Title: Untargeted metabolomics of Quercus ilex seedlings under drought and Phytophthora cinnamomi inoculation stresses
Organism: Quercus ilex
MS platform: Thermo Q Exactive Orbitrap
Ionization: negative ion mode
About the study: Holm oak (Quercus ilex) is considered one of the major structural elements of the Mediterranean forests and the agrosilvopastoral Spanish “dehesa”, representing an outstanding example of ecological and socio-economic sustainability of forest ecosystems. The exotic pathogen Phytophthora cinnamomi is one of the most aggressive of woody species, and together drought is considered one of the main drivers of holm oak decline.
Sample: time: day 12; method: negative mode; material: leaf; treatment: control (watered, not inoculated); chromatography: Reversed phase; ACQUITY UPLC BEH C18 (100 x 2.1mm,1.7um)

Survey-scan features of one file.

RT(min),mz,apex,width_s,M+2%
7.11,289.1055,5.5e5,3,-
7.11,571.1794,5.4e5,6,-
7.11,335.1110,5.4e5,3,-
7.11,523.2177,5.2e5,5,-
7.12,445.2440,4.1e6,4,-
7.12,441.1915,2.4e6,5,-
7.12,497.1660,2.1e6,4,-
7.12,513.2320,1.8e6,7,-
7.12,553.2284,1.3e6,6,-
7.12,515.2124,9.5e5,3,-
7.12,559.2183,8.2e5,3,-
7.12,737.1327,7.7e5,3,-
7.12,651.1538,7.5e5,3,-
7.12,555.1846,6.1e5,4,-
7.12,509.1789,5.9e5,4,-
7.13,583.1661,3.8e6,7,-
7.13,110.9757,2.8e6,5,-
7.13,273.0767,1.5e6,3,-
7.13,705.2756,1.3e6,3,-
7.13,529.1683,7.3e5,4,-
7.15,545.1849,2.8e6,4,-
7.15,643.1661,2.7e6,3,-
7.15,593.1296,2.5e6,4,-
7.15,243.1599,1.7e6,4,-
7.15,517.2285,1.2e6,7,-
7.15,603.2651,9.6e5,4,-
7.15,597.2544,7.7e5,7,-
7.15,567.2653,6.4e5,17,-
7.15,226.9273,5.4e5,32,-
7.15,499.2186,5.1e5,3,-
7.16,619.2602,2.9e6,5,-
7.16,613.2860,2.4e6,4,-
7.16,463.2547,1.1e6,5,-
7.16,521.2020,1.1e6,4,-
7.16,405.1764,7.4e5,3,-
7.16,669.2597,7.1e5,4,-
7.16,681.2733,6.9e5,4,-
7.16,501.1983,6.4e5,5,-
7.16,507.2240,6.1e5,5,-
7.16,687.2469,6.0e5,4,-
7.16,655.2814,5.5e5,3,-
7.17,567.3381,4.4e6,4,-
7.17,579.2053,2.0e6,5,-
7.17,581.1871,1.9e6,3,-
7.17,465.2124,1.8e6,4,-
7.17,635.3255,1.5e6,4,-
7.17,455.2132,1.1e6,3,-
7.17,521.3316,7.0e5,3,-
7.17,649.1742,6.5e5,3,-
7.17,455.1707,6.2e5,3,-
7.19,573.2183,4.7e6,3,-
7.19,611.1950,2.9e6,3,-
7.19,481.2287,2.9e6,5,17
7.19,809.3021,1.5e6,3,-
7.19,549.2160,1.2e6,6,-
7.19,501.2338,1.0e6,4,-
7.19,113.5566,7.0e5,13,-
7.19,112.4184,6.9e5,12,-
7.19,631.2013,5.7e5,5,-
7.19,603.2439,5.5e5,5,-
7.19,145.9306,5.4e5,50,-
7.19,595.1794,4.9e5,3,-
7.20,575.1946,2.9e6,4,-
7.20,627.2650,1.7e6,7,-
7.20,537.2180,1.6e6,3,-
7.20,201.1131,1.3e6,4,-
7.20,232.9441,1.3e6,32,-
7.20,236.0960,1.2e6,4,-
7.20,529.2648,1.2e6,7,-
7.20,497.2024,1.1e6,4,-
7.20,591.2266,8.9e5,4,-
7.20,419.2284,7.8e5,5,-
7.20,553.3962,5.0e5,3,-
7.22,110.9757,3.0e6,4,-
7.22,112.9816,2.5e6,27,-
7.22,445.1690,8.7e5,7,-
7.22,479.2130,5.6e5,5,-
7.23,377.1813,3.6e6,7,-
7.23,657.2373,2.0e6,9,-
7.23,535.2021,2.0e6,4,-
7.23,421.2076,7.3e5,4,-
7.23,537.2530,7.1e5,3,-
7.23,503.2133,6.4e5,7,-
7.24,373.1499,3.7e6,3,-
7.24,643.1659,2.0e6,4,-
7.24,441.1376,1.7e6,4,-
7.24,601.2281,1.3e6,4,-
7.24,537.1606,1.0e6,5,-
7.24,615.2072,9.8e5,4,-
7.24,481.2076,8.9e5,5,-
7.24,223.1336,7.8e5,7,-
7.24,795.2860,5.3e5,3,-
7.26,559.2001,3.1e6,7,-
7.26,525.2335,2.7e6,4,-
7.26,611.2704,1.6e6,4,-
7.26,575.2326,1.1e6,4,-
7.26,531.1138,1.1e6,7,-
7.26,613.2108,1.0e6,3,-
7.26,443.2283,8.8e5,4,-
7.26,533.2598,8.7e5,4,-
7.26,485.2013,6.4e5,5,-
7.26,525.1976,6.4e5,4,-
7.26,505.2291,6.3e5,3,-
7.26,195.0659,6.3e5,5,-
7.26,471.1504,5.8e5,3,-
7.26,603.2650,5.5e5,5,-
7.26,383.1344,4.9e5,3,-
7.27,441.1915,2.6e6,5,-
7.27,537.2338,1.8e6,4,-
7.27,521.2233,1.5e6,7,-
7.27,505.1716,1.2e6,4,-
7.27,743.1800,9.2e5,3,-
7.27,487.1971,8.7e5,4,-
7.27,697.1738,7.3e5,3,-
7.27,555.1843,6.4e5,5,-
7.28,407.3010,2.5e6,4,-
7.28,545.1999,1.6e6,5,-
7.28,567.2441,1.2e6,6,-
7.28,595.2393,1.2e6,4,-
7.28,747.2867,1.0e6,3,-
7.28,549.2338,7.9e5,3,-
7.28,475.2885,5.7e5,3,-
7.28,497.1658,5.5e5,6,-
7.28,423.0718,4.9e5,3,-
7.30,593.1296,4.0e6,4,8
7.30,523.2180,2.6e6,8,-
7.30,579.1740,1.0e6,5,-
7.30,599.2337,1.0e6,4,-
7.30,565.2496,9.9e5,4,-
7.30,509.2004,9.6e5,3,-
7.30,483.2006,7.7e5,3,-
7.30,441.2126,7.7e5,4,-
7.30,705.2757,6.7e5,3,-
7.30,639.1352,6.6e5,4,-
7.30,707.1222,5.8e5,6,-
7.30,579.2440,5.5e5,3,-
7.30,457.2076,5.3e5,4,-
7.30,569.2594,5.3e5,6,-
7.31,445.2439,3.4e6,4,-
7.31,110.9757,3.3e6,6,-
7.31,491.2835,3.1e6,5,-
7.31,423.2962,2.9e6,5,-
7.31,389.1813,1.9e6,4,-
7.31,553.2286,1.4e6,5,-
7.31,513.2323,1.4e6,7,-
7.31,451.1969,1.0e6,4,-
7.31,549.2546,9.0e5,5,-
7.31,685.2910,6.7e5,3,-
7.31,509.2401,6.2e5,7,-
7.31,539.2494,6.2e5,4,-
7.31,593.2809,6.0e5,3,-
7.31,209.0946,4.8e5,7,-
7.32,520.9093,2.3e6,18,-
7.32,221.9466,2.3e6,49,-
7.32,415.1969,1.1e6,3,-
7.32,266.9187,1.0e6,18,-
7.32,254.9262,9.2e5,19,-
7.32,701.2803,7.9e5,7,-
7.32,411.1656,6.9e5,6,-
7.32,452.9224,6.7e5,16,-
7.34,515.2125,3.1e6,3,-
7.34,373.1500,1.6e6,5,-
7.34,257.0818,1.2e6,3,-
7.34,583.2000,1.2e6,3,-
7.34,371.0743,1.0e6,3,-
7.34,725.2869,9.4e5,4,-
7.34,693.2770,8.1e5,5,-
7.34,477.1974,5.7e5,5,-
7.34,479.2128,5.6e5,5,-
7.35,561.2912,3.0e6,4,-
7.35,663.2628,2.3e6,4,-
7.35,623.1401,1.2e6,4,-
7.35,629.2798,7.3e5,3,-
7.35,441.1374,5.9e5,5,-
7.37,969.4184,4.5e6,3,13
7.37,579.1378,3.9e6,4,8
7.37,524.1978,2.9e6,4,-
7.37,167.1078,1.8e6,4,-
7.37,339.0926,1.6e6,3,-
7.37,573.1854,1.3e6,3,-
7.37,126.8041,1.2e6,5,-
7.37,481.1697,1.1e6,4,-
7.37,637.1648,7.2e5,5,-
7.37,1037.4059,6.4e5,3,-
7.38,463.2186,3.9e6,4,-
7.38,643.1822,3.3e6,9,-
7.38,633.2180,1.3e6,3,-
7.38,243.1599,1.0e6,7,-
7.38,611.2701,9.1e5,5,-
7.38,603.2058,6.5e5,3,-
7.38,91.4602,6.5e5,10,-
7.38,565.2659,4.8e5,4,-
7.39,445.2070,3.6e6,5,-
7.39,483.1867,2.1e6,4,-
7.39,407.3013,2.0e6,5,-
7.39,577.1603,1.4e6,5,-
7.39,473.2731,1.3e6,5,-
7.39,91.4610,1.2e6,3,-
7.39,531.2418,9.9e5,4,-
7.39,475.2882,9.6e5,4,-
7.39,469.2287,8.5e5,3,-
7.39,481.1862,8.1e5,4,-
7.39,487.2536,6.7e5,6,-
7.39,501.8438,6.5e5,6,-
7.39,606.1236,6.4e5,7,-
7.39,531.2051,5.8e5,4,-
7.41,389.1813,1.8e6,5,-
7.41,543.1837,1.4e6,6,-
7.41,89.0243,1.3e6,204,-
7.41,665.2787,1.1e6,3,-
7.41,463.2543,9.6e5,5,-
7.41,443.2283,7.3e5,4,-
7.41,735.3214,7.1e5,4,-
7.41,689.3166,6.9e5,4,-
7.41,248.9709,6.1e5,78,-
7.41,113.5560,5.9e5,5,-
7.41,335.1132,5.7e5,3,-
7.42,621.2158,4.5e6,3,-
7.42,508.2260,3.0e6,5,-
7.42,733.3072,2.3e6,6,-
7.42,489.2342,1.4e6,5,-
7.42,551.2130,1.4e6,9,-
7.42,635.3255,1.3e6,6,-
7.42,433.2076,1.1e6,4,-
7.42,529.2649,1.1e6,7,-
7.42,551.2699,1.0e6,7,-
7.42,535.2756,1.0e6,6,-
7.42,599.2127,9.5e5,4,-
7.42,557.2225,7.5e5,5,-
7.42,521.2021,7.3e5,5,-
7.42,499.2542,5.9e5,4,-
7.42,569.2233,5.7e5,6,-
7.42,569.2594,5.0e5,7,-
7.43,691.2962,2.6e6,4,-
7.43,527.2492,1.1e6,4,-
7.43,535.2003,8.3e5,5,-
7.45,613.2857,1.5e6,3,-
7.45,333.1373,1.1e6,3,-
7.45,451.2181,8.9e5,4,-
7.45,91.4606,5.6e5,3,-
7.46,579.1742,4.5e6,5,9
7.46,293.0875,3.2e6,4,-
7.46,629.2057,1.2e6,4,-
7.46,549.2335,9.1e5,5,-
7.46,497.2017,7.7e5,4,-
7.46,149.0452,7.6e5,9,-
7.46,529.2278,7.0e5,10,-
7.46,311.0980,6.5e5,3,-
7.46,275.0771,5.7e5,3,-
7.47,233.0849,4.3e6,3,-
7.47,405.2853,4.2e6,6,-
7.47,483.2001,3.7e6,4,28
7.47,627.1692,2.5e6,5,-
7.47,575.2695,1.8e6,4,-
7.47,565.1591,1.6e6,4,26
7.47,481.1711,1.4e6,4,-
7.47,617.3170,1.2e6,6,-
7.47,495.1872,1.1e6,4,-
7.47,451.1242,8.5e5,3,-
7.47,162.0195,7.2e5,53,-
7.47,255.1600,7.2e5,4,-
7.47,421.2803,6.5e5,6,-
7.49,647.3278,4.6e6,3,-
7.49,551.2494,4.1e6,4,-
7.49,112.9817,2.3e6,20,-
7.49,581.2598,1.9e6,3,-
7.49,373.1499,1.9e6,4,-
7.49,513.2310,1.7e6,4,-
7.49,503.2131,1.0e6,6,-
7.49,631.2026,8.6e5,5,-
7.49,291.1213,7.1e5,4,-
7.49,685.3789,6.8e5,4,-
7.49,629.1508,5.7e5,3,-
7.50,445.2439,3.8e6,4,-
7.50,605.2213,2.5e6,4,-
7.50,597.2912,2.4e6,4,-
7.50,393.2254,2.1e6,3,-
7.50,623.2316,1.7e6,4,-
7.50,305.0767,1.6e6,4,-
7.50,637.3413,1.5e6,10,-
7.50,657.1816,1.4e6,3,-
7.50,283.0948,1.4e6,3,-
7.50,555.2438,1.3e6,5,-
7.50,315.0759,1.3e6,3,-
7.50,389.0802,1.2e6,3,-
7.50,635.2315,1.1e6,5,-
7.50,535.2180,9.9e5,4,-
7.50,665.2787,9.6e5,4,-
7.50,441.1376,8.4e5,6,-
7.50,565.2483,8.1e5,4,-
7.50,577.2277,7.6e5,4,-
7.50,330.0404,7.1e5,2,-
7.50,383.0634,6.9e5,4,-
7.50,457.0677,5.7e5,3,-
7.51,655.3329,4.9e6,4,9
7.51,569.3536,3.3e6,9,7
7.51,419.1920,1.5e6,4,-
7.51,479.1556,1.2e6,4,-
7.51,509.2221,1.2e6,3,-
7.51,433.2075,8.8e5,6,-
7.51,723.3199,7.0e5,3,-
7.51,539.2132,5.7e5,7,-
7.51,562.2941,4.9e5,6,-
7.53,505.2079,2.2e6,4,-
7.53,593.1297,9.7e5,4,-
7.53,228.1603,9.3e5,2,-
7.53,343.1545,7.6e5,2,-
7.53,551.2132,6.7e5,4,-
7.53,508.2266,6.4e5,3,-
7.53,112.4184,5.8e5,11,-
7.54,719.3128,1.9e6,4,-
7.54,435.1268,1.2e6,5,-
7.54,321.1339,1.1e6,5,-
7.54,627.2632,9.3e5,5,-
7.54,477.2340,9.2e5,6,-
7.54,379.2697,9.0e5,4,-
7.54,553.2654,7.5e5,3,-
7.54,447.2572,7.4e5,4,-
7.54,787.3000,6.2e5,4,-
7.54,569.2231,5.3e5,4,-
7.55,559.2754,3.8e6,4,-
7.55,110.9756,3.2e6,15,-
7.55,115.9205,2.9e6,33,-
7.55,531.2438,1.8e6,5,-
7.55,513.2544,7.8e5,3,-
7.57,577.2861,2.8e6,6,-
7.57,611.3066,2.0e6,4,-
7.57,607.2368,1.8e6,4,-
7.57,573.1947,1.3e6,5,-
7.57,459.2234,9.3e5,9,-
7.57,511.1945,7.7e5,4,-
7.57,645.2735,7.4e5,5,-
7.57,463.2549,6.9e5,6,-
7.57,515.2104,6.8e5,4,-
7.57,527.2116,5.5e5,4,-
7.58,569.2600,3.5e6,5,-
7.58,301.1653,1.3e6,3,-
7.58,627.1714,9.6e5,3,-
7.58,503.2497,7.9e5,6,-
7.58,607.1696,7.8e5,5,-
7.58,483.2231,7.3e5,5,-
7.58,113.5565,7.3e5,24,-
7.58,475.2183,6.0e5,7,-
7.58,637.2478,5.8e5,5,-
7.58,547.2389,5.7e5,6,-
7.58,657.1992,5.6e5,4,-
7.60,573.2162,1.9e6,4,-
7.60,681.1788,1.1e6,4,-
7.60,749.1333,1.1e6,4,-
7.60,499.2548,6.5e5,4,-
7.60,755.1610,4.9e5,3,-
7.61,479.2131,2.3e6,4,-
7.61,535.2390,1.4e6,5,-
7.61,225.1130,8.7e5,4,-
7.62,545.2000,2.5e6,4,20
7.62,579.1744,1.5e6,4,12
7.62,483.2002,1.2e6,4,-
7.62,527.2492,1.0e6,4,-
7.62,629.2039,9.1e5,4,-
7.62,513.2317,7.6e5,6,-
7.62,523.3474,5.3e5,4,-
7.62,565.1585,4.8e5,4,-
7.64,643.2024,2.8e6,4,-
7.64,675.2284,1.8e6,4,-
7.64,575.2313,1.3e6,7,-
7.64,617.3172,1.2e6,7,-
7.64,685.3794,1.1e6,7,-
7.64,465.2337,1.1e6,3,-
7.64,351.2173,8.0e5,4,-
7.64,248.9495,7.3e5,63,-
7.64,699.2648,6.6e5,4,-
7.64,521.2579,6.5e5,7,-
7.64,533.2210,5.0e5,3,-
7.65,91.0036,4.5e6,55,-
7.65,461.2028,2.1e6,4,-
7.65,267.1235,2.1e6,4,-
7.65,359.1708,1.3e6,5,-
7.65,405.2127,7.0e5,3,-
7.65,617.2227,6.5e5,3,-
7.66,343.0455,5.9e5,3,-
7.66,567.2076,5.2e5,5,-
7.68,507.2232,2.1e6,4,-
7.68,605.2601,1.0e6,4,-
7.68,597.2544,6.8e5,3,-
7.68,733.3068,5.4e5,4,-
7.69,599.2340,2.8e6,8,-
7.69,537.2176,1.7e6,5,34
7.69,577.2105,1.6e6,7,-
7.69,575.2495,1.4e6,4,-
7.69,365.1366,1.4e6,3,-
7.69,509.1658,1.1e6,3,-
7.69,427.1369,1.0e6,3,-
7.69,483.2232,8.7e5,3,-
7.69,467.1917,7.4e5,3,-
7.69,167.1073,5.1e5,3,-
7.70,569.2234,3.7e6,4,-
7.70,563.2345,3.4e6,2,-
7.70,637.2107,9.5e5,4,-
7.70,501.2337,5.9e5,7,-
7.72,461.2390,1.6e6,7,-
